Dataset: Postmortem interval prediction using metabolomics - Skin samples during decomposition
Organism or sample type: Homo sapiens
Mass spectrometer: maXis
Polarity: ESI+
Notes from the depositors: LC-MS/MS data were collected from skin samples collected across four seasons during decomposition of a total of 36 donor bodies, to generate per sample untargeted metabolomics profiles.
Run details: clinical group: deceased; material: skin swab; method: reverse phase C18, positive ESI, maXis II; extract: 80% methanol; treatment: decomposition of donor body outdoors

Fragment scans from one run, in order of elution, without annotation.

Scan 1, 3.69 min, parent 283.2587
107.0499=999; 121.0595=32; 133.0682=36; 143.0676=70; 147.0039=41; 147.0782=73; 157.1290=47; 161.0657=48; 162.8555=36; 176.1109=60; 183.0923=32; 189.1218=294; 190.1375=32; 196.1032=46; 206.0780=34; 207.1391=30; 209.1805=44; 222.1604=66; 224.2247=29; 246.1641=55; 251.0755=50; 265.1105=32; 265.1326=65; 265.1541=41; 266.2248=63; 281.1656=41

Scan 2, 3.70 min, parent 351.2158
85.0641=683; 127.1153=188; 136.0526=554; 138.1449=554; 145.0426=831; 178.9633=544; 189.1309=227; 191.1161=158; 213.1110=653; 225.1348=435; 241.0385=425; 261.0377=524; 261.0941=435; 292.1324=544; 297.1707=485; 302.0922=574; 306.1927=109; 333.1484=336; 335.1643=475; 335.1989=415; 343.2282=732; 349.1934=999

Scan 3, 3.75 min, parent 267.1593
172.1282=862; 191.0757=999; 195.1034=602; 202.0676=835; 209.1257=753; 225.0834=397; 232.1214=657; 243.0612=575; 248.2489=685; 249.1442=602; 251.1933=479; 256.0618=589; 265.1334=466

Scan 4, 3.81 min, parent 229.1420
107.0760=115; 131.1051=62; 135.1195=62; 137.0545=65; 147.1242=77; 149.0612=249; 175.1076=200; 185.9408=106; 193.1291=104; 211.0789=54; 211.1022=50; 213.0793=63; 229.1400=999

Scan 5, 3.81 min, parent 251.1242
200.9609=80; 215.1824=91; 217.1167=73; 220.1010=73; 251.1232=999

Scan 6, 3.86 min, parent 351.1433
141.0609=173; 149.0564=294; 161.0323=88; 167.0827=239; 169.1009=154; 196.1413=62; 202.0866=125; 209.1168=224; 210.0798=118; 215.0603=184; 246.1845=140; 253.1229=73; 254.1800=158; 263.0659=140; 271.1627=62; 275.1323=239; 289.2569=73; 291.0961=118; 310.0570=114; 311.0318=169; 314.1800=118; 318.1166=202; 333.1617=107; 335.2596=62; 349.1438=151; 349.2079=628; 349.2458=132; 351.1439=999

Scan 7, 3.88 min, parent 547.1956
97.0747=48; 123.1168=45; 190.0666=50; 197.1158=48; 229.0361=45; 233.0784=411; 234.0931=39; 236.1408=44; 289.1911=40; 323.1244=59; 323.1961=53; 330.1607=53; 335.1721=54; 337.0182=57; 337.1006=999; 337.1702=44; 338.1049=142; 339.1148=42; 339.1929=50; 341.1832=42; 349.1107=39; 349.1927=40; 355.1960=43; 363.1663=50; 372.2225=42; 411.0394=39; 427.2226=46; 509.1325=40

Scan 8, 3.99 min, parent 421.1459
121.0598=34; 126.1082=35; 135.0821=27; 149.0644=50; 174.0681=58; 181.1142=31; 183.0677=31; 184.0612=30; 185.1045=33; 206.1097=41; 211.1013=37; 213.1143=36; 229.0605=32; 229.1655=38; 280.2343=31; 281.0899=31; 291.1141=38; 295.2222=32; 303.1972=29; 307.1428=44; 323.2103=31; 331.2083=25; 365.2002=26; 367.2399=28; 385.2173=30; 405.2022=39; 419.2337=145; 421.1430=999

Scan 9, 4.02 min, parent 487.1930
107.0230=45; 107.0446=44; 133.0658=51; 157.1040=34; 163.0786=60; 172.1231=30; 177.0546=57; 178.0616=136; 179.0713=54; 183.0505=38; 187.0803=41; 192.0762=38; 200.2039=31; 219.0972=35; 236.0037=35; 242.0545=38; 251.0992=31; 261.1053=95; 262.0940=31; 262.1457=32; 279.1263=38; 285.0924=38; 293.0734=31; 325.0913=118; 325.1403=999; 326.1441=226; 327.1147=50; 327.1483=30

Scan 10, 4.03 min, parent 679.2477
92.0635=79; 93.0204=77; 95.0835=106; 155.1138=116; 165.0668=102; 170.0619=102; 213.1110=88; 221.1296=81; 225.0765=119; 243.1612=88; 259.1300=79; 259.1473=101; 274.1540=86; 337.1009=312; 338.1127=301; 353.2097=105; 364.2197=98; 365.0673=210; 365.1336=999; 366.1388=252; 367.2125=99; 373.0318=77; 375.2012=81; 421.2264=95; 443.1638=123; 469.2084=81; 625.3206=77; 676.3633=94

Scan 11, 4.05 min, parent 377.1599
95.0838=207; 105.0323=629; 149.0700=275; 161.9924=402; 163.0751=231; 184.1208=207; 189.0424=247; 191.0594=231; 195.1286=398; 196.9558=227; 197.0197=211; 204.0629=231; 207.0532=203; 213.1066=211; 219.0208=354; 237.0243=302; 245.9647=219; 249.1043=275; 258.1048=999; 260.0945=374; 295.0861=334; 296.0668=295; 313.0847=486; 314.1129=211; 325.2017=199; 358.1768=239; 359.1844=223; 375.1948=207

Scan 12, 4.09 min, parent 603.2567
125.0944=31; 167.1013=20; 174.0549=35; 176.0520=23; 191.1353=25; 193.0374=23; 193.1207=28; 200.1273=22; 207.0639=23; 261.0444=22; 261.0997=143; 262.1154=43; 263.0867=24; 305.1901=26; 349.1623=20; 363.1703=25; 363.2045=23; 364.7959=24; 364.8902=20; 365.0658=83; 365.1362=999; 365.1928=41; 366.1346=198; 367.1468=40; 367.1733=32; 401.1461=25; 410.1582=20; 600.3840=21

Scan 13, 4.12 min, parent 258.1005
89.0629=154; 105.0350=260; 110.9693=122; 115.0111=136; 117.0920=575; 121.1057=179; 160.9877=245; 163.0756=958; 164.0778=441; 170.1151=190; 174.0608=119; 178.9987=334; 180.0006=233; 191.0535=187; 196.9975=361; 199.0138=155; 206.0830=268; 207.0541=107; 209.0497=126; 209.0741=144; 215.0181=999; 221.1537=183; 233.0163=124; 240.1290=371; 240.1940=402; 241.2030=173; 255.0407=126; 256.2448=109

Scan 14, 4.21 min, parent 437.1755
132.0853=125; 135.0723=137; 143.0840=162; 186.0269=141; 195.0980=178; 210.0978=153; 223.0991=121; 241.1361=153; 247.1422=139; 257.1115=128; 267.1202=171; 293.1401=112; 294.1156=146; 300.2296=123; 312.1978=112; 318.1192=121; 322.0456=110; 335.2401=114; 339.1906=153; 363.2527=107; 377.1424=310; 401.1959=148; 417.0955=116; 417.2652=119; 418.2413=155; 435.2107=506; 435.2618=438; 437.1711=999

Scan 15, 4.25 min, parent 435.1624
97.0528=11; 137.1104=17; 143.0735=15; 176.1116=10; 181.0447=10; 189.1220=11; 210.1365=11; 228.0814=14; 233.0789=17; 235.0664=11; 235.0969=13; 235.1333=32; 241.1977=11; 248.0972=13; 249.1149=10; 261.0840=11; 262.1557=11; 272.0786=12; 347.1006=12; 361.1532=10; 377.1004=24; 377.1623=26; 397.2121=11; 433.1957=19; 433.2523=32; 433.3196=11; 433.3452=17; 435.1616=999

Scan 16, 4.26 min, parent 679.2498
91.0514=29; 107.0471=30; 175.0714=27; 175.1102=31; 210.1040=29; 216.1501=33; 232.1246=30; 244.1271=38; 248.1413=34; 259.0623=31; 335.1494=30; 337.0137=69; 337.1055=476; 337.1988=34; 338.1107=157; 346.1492=32; 351.2094=36; 363.2173=36; 365.0407=43; 365.1379=999; 366.1029=121; 366.1439=102; 367.1620=63; 385.2104=35; 403.1350=31; 413.2285=31; 425.2139=31; 439.1844=66

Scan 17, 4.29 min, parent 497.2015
127.1088=103; 143.1055=82; 163.0757=126; 163.1255=79; 165.1266=87; 255.0971=84; 255.1227=109; 259.0439=176; 259.0956=945; 260.0440=135; 260.0938=232; 261.1114=999; 262.0845=134; 280.1913=101; 283.0712=90; 297.0476=88; 301.0698=85; 338.1125=98; 339.1862=119; 353.1728=98; 376.2505=110; 377.0970=150; 412.2288=84; 477.2101=97; 479.2534=106; 495.2295=97; 495.2573=103; 497.1947=370

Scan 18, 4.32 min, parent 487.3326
127.1030=150; 140.0819=139; 148.0614=262; 149.0531=123; 149.1337=144; 172.0418=130; 223.0878=171; 226.0201=132; 233.0758=182; 233.1101=210; 254.1237=166; 261.0444=121; 261.1210=169; 269.0594=125; 279.1251=155; 310.1633=176; 337.2015=137; 340.2878=119; 341.2040=173; 361.2016=135; 417.1207=135; 467.2780=178; 469.1739=146; 469.2643=123; 471.2666=121; 485.2537=153; 485.3652=119; 487.3391=999

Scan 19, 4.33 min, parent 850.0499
99.0389=104; 105.0733=113; 117.0652=120; 123.0689=104; 153.0873=108; 187.1035=111; 193.1248=134; 195.1089=134; 217.1212=126; 245.9180=103; 247.1627=163; 255.9691=100; 279.1276=117; 329.9868=167; 351.1889=101; 364.2321=124; 388.9885=101; 400.2036=104; 431.9279=140; 455.2170=117; 471.1814=198; 471.9595=161; 563.9726=168; 676.0001=117; 705.4056=103; 808.0011=999; 809.0143=330; 850.0420=714

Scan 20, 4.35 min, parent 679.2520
109.1099=48; 151.0851=40; 163.1003=42; 189.1183=31; 190.0893=36; 191.0703=40; 193.1239=38; 209.0762=46; 225.1378=47; 235.0761=41; 250.1716=37; 255.1119=33; 284.1566=33; 337.0477=58; 337.1021=481; 338.1172=93; 347.1243=33; 351.2036=44; 365.1342=999; 366.1294=163; 367.1535=102; 367.2037=81; 368.2381=38; 369.1996=43; 471.1817=101; 473.1320=38; 481.2553=37; 526.7911=36

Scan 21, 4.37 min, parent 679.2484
111.0665=38; 121.1012=41; 164.0794=40; 173.1145=34; 201.1349=37; 205.1391=38; 227.0226=42; 309.1544=58; 316.1970=40; 335.1156=40; 335.1764=36; 337.1084=628; 338.1067=206; 339.1031=39; 351.2129=42; 365.0490=53; 365.1307=999; 365.1941=34; 365.2398=43; 366.1397=291; 367.1439=35; 367.1977=43; 368.2215=36; 373.0804=39; 522.2643=36; 657.2906=39; 676.3706=35; 677.2562=47

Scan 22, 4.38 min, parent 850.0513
93.0662=119; 150.0761=105; 167.0881=90; 185.0939=167; 193.1029=82; 195.0855=117; 207.1275=87; 218.1225=84; 222.1154=107; 247.1268=105; 285.1880=89; 291.1209=82; 315.9517=79; 351.1988=101; 360.9213=85; 391.9217=96; 411.9318=79; 421.2471=110; 451.9600=110; 517.1948=81; 523.9514=82; 545.1830=79; 675.9858=209; 695.3231=82; 807.9355=488; 808.0042=999; 809.0147=235; 850.0546=653

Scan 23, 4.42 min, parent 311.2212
83.8784=617; 93.0726=214; 111.0461=247; 117.0810=251; 119.0630=263; 127.0840=226; 163.1475=201; 165.0999=234; 174.1440=411; 175.0948=267; 176.0906=210; 195.1220=645; 195.1425=358; 197.1124=280; 199.0743=263; 209.1186=349; 215.0182=267; 217.0766=214; 227.0641=259; 261.1962=271; 275.1966=761; 291.1816=292; 293.1283=247; 293.1583=477; 293.2104=999; 294.2126=238; 295.2209=226; 309.1902=267

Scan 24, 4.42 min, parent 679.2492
91.0441=44; 99.0439=49; 105.0672=55; 119.0832=44; 121.0643=53; 167.1082=43; 187.1145=51; 267.1208=76; 272.1194=48; 281.1726=43; 332.2498=41; 337.0126=59; 337.1039=761; 337.1872=44; 338.1046=154; 339.1039=42; 349.1429=38; 349.1953=46; 351.2046=79; 354.2355=44; 365.0714=83; 365.1353=999; 366.1382=463; 367.0453=45; 367.1415=135; 367.2128=46; 470.1317=42; 493.8289=59

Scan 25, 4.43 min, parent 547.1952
185.1211=76; 201.0768=42; 227.1184=90; 233.0688=87; 250.1655=40; 262.1172=48; 268.1366=57; 271.1410=63; 273.1241=43; 294.1943=58; 306.1607=45; 327.1329=46; 330.1993=79; 337.1032=999; 338.1029=195; 338.1484=44; 339.1095=81; 345.1313=78; 375.1608=62; 386.2008=43; 409.0356=57; 418.2527=44; 467.2253=42; 503.1614=42; 527.3099=60; 527.3527=41; 545.3353=49; 547.2023=42

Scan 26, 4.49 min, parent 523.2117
95.0071=76; 106.0439=59; 153.0869=55; 170.0485=60; 173.0988=69; 183.0990=70; 195.0756=78; 227.1315=55; 238.1367=61; 273.0838=57; 273.1145=55; 283.1494=78; 285.0654=67; 289.1963=56; 312.0633=64; 359.2017=61; 367.2343=58; 384.1319=75; 403.1305=70; 403.1752=64; 404.1595=58; 463.1813=195; 464.1756=82; 504.2333=56; 521.2911=126; 521.3387=94; 521.3575=89; 523.2155=999

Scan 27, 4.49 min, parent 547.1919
105.0375=73; 127.0722=69; 191.1501=66; 233.0693=176; 234.0947=68; 240.0898=61; 245.1283=54; 246.0659=58; 261.1032=74; 262.1094=53; 273.0412=64; 293.1750=57; 311.1809=65; 329.1483=61; 337.0356=157; 337.1003=999; 338.1009=109; 339.1208=54; 373.1739=55; 374.1661=62; 447.1008=60; 493.3276=55; 495.1720=58; 512.3129=62; 544.2778=63; 544.3482=55; 545.2493=53; 545.2849=76

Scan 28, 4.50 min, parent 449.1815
97.0952=125; 116.0750=87; 141.1284=102; 163.0732=94; 167.1177=124; 173.0654=82; 178.1117=91; 179.0497=96; 208.1107=76; 241.1215=133; 245.1418=167; 246.1862=87; 259.1450=88; 261.0315=77; 261.1164=87; 276.1937=142; 277.1220=82; 279.1272=77; 297.0935=82; 310.1626=77; 321.2075=82; 333.0856=112; 345.1917=87; 365.1707=76; 429.2481=327; 432.3036=87; 447.1942=91; 449.1783=999

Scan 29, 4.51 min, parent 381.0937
155.0459=155; 155.1099=283; 159.1175=194; 166.1221=174; 183.0993=151; 190.0112=279; 208.1327=217; 211.1385=318; 226.1448=306; 233.0216=244; 233.0842=542; 236.1718=248; 238.1334=205; 240.0591=225; 245.0686=329; 248.1835=194; 254.1302=174; 265.1873=194; 287.1519=240; 289.1882=174; 303.2385=240; 345.2603=163; 362.2039=236; 362.2393=163; 363.1855=267; 379.1665=174; 379.2513=209; 381.0986=999

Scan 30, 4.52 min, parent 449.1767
93.0683=51; 109.0686=35; 163.1138=36; 185.1080=32; 189.0727=36; 197.0267=35; 206.0844=34; 233.0859=63; 251.1652=32; 253.1854=48; 259.1587=44; 275.1599=30; 276.1830=69; 288.2203=40; 333.0973=154; 333.1915=54; 334.0945=50; 365.1390=30; 372.1396=33; 381.2074=39; 393.1381=33; 401.2323=32; 402.9218=36; 409.0013=35; 429.2572=58; 442.1695=30; 447.1738=34; 449.1802=999

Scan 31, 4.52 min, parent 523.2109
116.0521=311; 117.0780=311; 125.0942=275; 157.0749=306; 174.0788=408; 183.0976=367; 201.1082=387; 220.0836=306; 223.1082=311; 234.1637=255; 248.1461=255; 262.1463=331; 307.1925=260; 315.1699=255; 321.1179=255; 337.1031=285; 365.0672=321; 365.1265=260; 391.0893=260; 421.1854=275; 463.1923=612; 487.3117=321; 488.2552=408; 491.3180=296; 498.2749=280; 503.2458=280; 521.2819=999; 521.3501=362

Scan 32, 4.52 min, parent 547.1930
131.9783=64; 167.0101=59; 173.1219=84; 191.1108=64; 201.8763=95; 202.0268=77; 216.1749=57; 227.9193=96; 233.0703=100; 235.0836=106; 239.0597=59; 251.1328=58; 261.1109=73; 307.1702=69; 309.1422=64; 329.2074=59; 335.1815=78; 337.0009=60; 337.1031=999; 338.1158=162; 339.2197=60; 352.0923=61; 381.9568=61; 404.2753=57; 429.2570=90; 438.9648=65; 545.2822=65; 545.3228=78

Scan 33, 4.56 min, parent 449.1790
97.0636=154; 149.0277=148; 174.0736=179; 189.1147=229; 219.1045=154; 227.1027=176; 227.1297=260; 229.0677=237; 233.0679=265; 241.0325=184; 241.1456=522; 242.1475=179; 245.0856=140; 245.1124=181; 245.1432=181; 246.0796=159; 257.0681=145; 261.1034=148; 266.1006=179; 296.1582=318; 317.1768=145; 351.2141=215; 405.1375=190; 429.2455=508; 430.2545=223; 433.2964=145; 447.2640=170; 449.1788=999

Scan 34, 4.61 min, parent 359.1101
105.0350=107; 121.0318=157; 122.0998=107; 123.0418=91; 133.1026=100; 149.0127=90; 149.0624=999; 149.1381=109; 150.0572=93; 152.1145=135; 153.0830=90; 161.9867=83; 163.0777=774; 169.1154=86; 171.0567=123; 187.1328=127; 189.1087=79; 191.1048=109; 193.0202=90; 193.0479=799; 194.0524=76; 199.0450=88; 199.1339=86; 227.1183=74; 252.1709=95; 293.1594=106; 313.0278=76; 339.2269=74

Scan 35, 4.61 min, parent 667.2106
119.0880=20; 181.0868=21; 200.0654=25; 244.0297=22; 295.2320=20; 335.1914=35; 337.1049=592; 337.1686=29; 338.0106=25; 338.1116=89; 339.1071=35; 350.0910=23; 350.1962=21; 351.2091=25; 352.9911=21; 353.0975=999; 353.1727=25; 353.2363=45; 354.1001=291; 357.1550=20; 371.0864=27; 385.2014=21

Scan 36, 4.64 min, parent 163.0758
105.0383=107; 163.0774=999

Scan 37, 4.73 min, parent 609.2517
93.0688=85; 143.0906=79; 167.0787=85; 169.1033=160; 192.0572=81; 205.0814=79; 233.0253=81; 245.0998=80; 249.1328=104; 261.0918=82; 280.1165=93; 297.1461=85; 337.0979=138; 350.1812=82; 351.1550=111; 367.1299=95; 396.9263=79; 411.1660=86; 429.1789=108; 489.2084=199; 549.2065=235; 549.2349=182; 550.1040=88; 591.3949=93; 607.2307=93; 607.2944=110; 607.3480=85; 609.2529=999

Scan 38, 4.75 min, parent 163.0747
105.0337=999; 163.0765=669

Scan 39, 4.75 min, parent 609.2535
131.0673=93; 167.0783=71; 170.1030=82; 185.1277=80; 219.0484=78; 239.1016=97; 257.1440=75; 262.1189=94; 267.1290=128; 269.1395=90; 281.1308=96; 283.0734=84; 293.1965=77; 300.2920=117; 309.1533=88; 337.1039=181; 362.1260=96; 365.1403=295; 366.1227=100; 366.1668=147; 419.0687=101; 429.1822=81; 489.2164=131; 495.1982=73; 549.2276=156; 595.3236=86; 607.2669=120; 609.2512=999

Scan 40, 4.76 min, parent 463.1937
105.0322=125; 133.1093=184; 167.0289=125; 172.1120=167; 181.1221=157; 193.0767=189; 205.1609=130; 211.0888=145; 229.0661=199; 241.1129=157; 251.0595=93; 259.1531=108; 263.1711=98; 264.1227=125; 264.2054=140; 269.1424=174; 274.0705=103; 277.0740=101; 281.1531=96; 300.2680=147; 347.1181=152; 358.1868=98; 428.2016=120; 444.2216=125; 444.3165=98; 446.3343=211; 461.2155=280; 463.2005=999

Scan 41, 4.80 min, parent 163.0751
103.8903=40; 105.0338=999; 105.0845=81; 113.0994=186

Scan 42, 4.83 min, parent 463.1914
97.0165=72; 149.0959=52; 163.1097=79; 223.0806=63; 227.0922=56; 227.1274=57; 233.0816=60; 243.0888=197; 253.1606=62; 261.0991=52; 262.1078=59; 317.1850=66; 371.2119=58; 394.8176=57; 405.1578=62; 426.2479=59; 429.2551=63; 432.2195=58; 443.2402=66; 443.2755=107; 444.2585=56; 444.3055=59; 447.2786=53; 447.3163=52; 461.1986=115; 461.2816=66; 461.3149=67; 463.1864=999

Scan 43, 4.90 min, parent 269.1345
81.0744=108; 87.0415=184; 92.0607=240; 110.0311=320; 121.0665=264; 145.0917=236; 151.0798=245; 151.1053=226; 155.0714=203; 162.9902=217; 164.8303=52; 212.0869=306; 230.0594=179; 233.1177=226; 247.0400=273; 248.0294=217; 251.1987=240; 267.1458=151; 267.2212=245; 269.1328=999

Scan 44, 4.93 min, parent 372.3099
90.0524=206; 114.0558=92; 119.0818=102; 137.1272=75; 147.0691=108; 147.1159=78; 149.0404=103; 163.0913=72; 164.0718=75; 165.1156=73; 169.1066=105; 177.0865=73; 184.1349=100; 198.0740=80; 221.0751=84; 223.0558=75; 229.0582=89; 233.0714=97; 234.0739=67; 281.1633=83; 308.2109=86; 319.1734=77; 352.2436=80; 353.2375=88; 355.2707=80; 370.1689=75; 370.2497=145; 372.3054=999

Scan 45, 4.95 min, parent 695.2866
139.0000=123; 165.0786=138; 169.1068=169; 171.0678=170; 211.1673=121; 213.0790=182; 253.1612=220; 301.1151=114; 302.0790=124; 311.1534=111; 330.2245=116; 337.1100=215; 339.2173=112; 350.0689=114; 351.1736=123; 361.1971=126; 365.1339=141; 367.1307=138; 369.1800=147; 382.1902=130; 383.1838=112; 525.1897=194; 575.2578=172; 577.3159=112; 635.2566=200; 676.4271=116; 693.3949=119; 695.2875=999

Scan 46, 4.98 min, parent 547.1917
115.9613=49; 152.0714=43; 160.9908=38; 172.1366=50; 175.1044=42; 194.1019=37; 214.9433=63; 217.1208=32; 230.0550=48; 233.0762=100; 233.1102=74; 279.1310=35; 280.1575=55; 289.2068=38; 292.1551=46; 305.1655=37; 307.1898=67; 323.2213=52; 335.2299=86; 337.1035=999; 338.1054=180; 339.2567=33; 343.2165=33; 350.9949=34; 372.2588=34; 529.2925=50; 529.3210=43; 545.2943=77

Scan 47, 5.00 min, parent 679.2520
243.1096=38; 255.1675=35; 260.1622=36; 333.1872=34; 334.2144=39; 335.1488=72; 335.2172=37; 336.2240=37; 337.1019=458; 337.2177=37; 338.0945=105; 339.1053=75; 349.1720=39; 351.1886=38; 351.2207=52; 362.2186=34; 363.1667=54; 365.1371=999; 366.1364=185; 366.1988=42; 367.1470=79; 369.1968=39; 453.1999=39; 556.1336=35; 658.2966=36; 659.3507=49; 676.4417=35; 677.4168=82

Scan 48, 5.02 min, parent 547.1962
91.0487=66; 99.0340=77; 125.0945=89; 189.1067=145; 233.0724=273; 241.1156=70; 245.0734=68; 261.1128=62; 291.2359=83; 292.1323=68; 294.1345=64; 307.0507=62; 307.0901=420; 308.0909=70; 312.1567=65; 320.1449=79; 331.2278=72; 337.1036=999; 338.1024=197; 348.1711=70; 359.1714=63; 368.2360=66; 433.2128=63; 531.3280=86; 539.1570=65; 544.3663=87; 545.2909=83; 545.3403=85

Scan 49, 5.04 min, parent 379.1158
120.9986=57; 121.0663=42; 133.0912=30; 187.0382=36; 195.1355=33; 200.1512=50; 203.1738=26; 211.1266=29; 217.1077=44; 225.0420=33; 233.0790=26; 268.0224=27; 277.1487=47; 291.1936=38; 296.2345=32; 303.0858=48; 315.0962=59; 331.1895=32; 345.1609=54; 345.2459=26; 347.1690=26; 352.9909=70; 358.0877=30; 359.1815=19; 373.3770=14; 377.2227=85; 377.3054=46; 379.1103=999

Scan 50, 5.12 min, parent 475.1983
105.0372=873; 117.0887=819; 149.0606=999; 163.0485=473; 163.0722=389; 163.0894=497; 173.1356=688; 193.0868=832; 203.0922=305; 211.0873=431; 216.8924=323; 221.0895=377; 221.1104=311; 239.1339=317; 248.1686=347; 261.1001=317; 262.1203=335; 277.1194=532; 277.2226=437; 279.1952=437; 295.1193=413; 323.2062=443; 341.1056=461; 355.1039=353; 355.1431=317; 415.1792=311; 473.2605=455; 475.2032=969

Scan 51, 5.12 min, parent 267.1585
139.0126=243; 143.1008=177; 167.1095=210; 169.0470=188; 179.9202=52; 187.0053=144; 226.0782=136; 267.1550=999
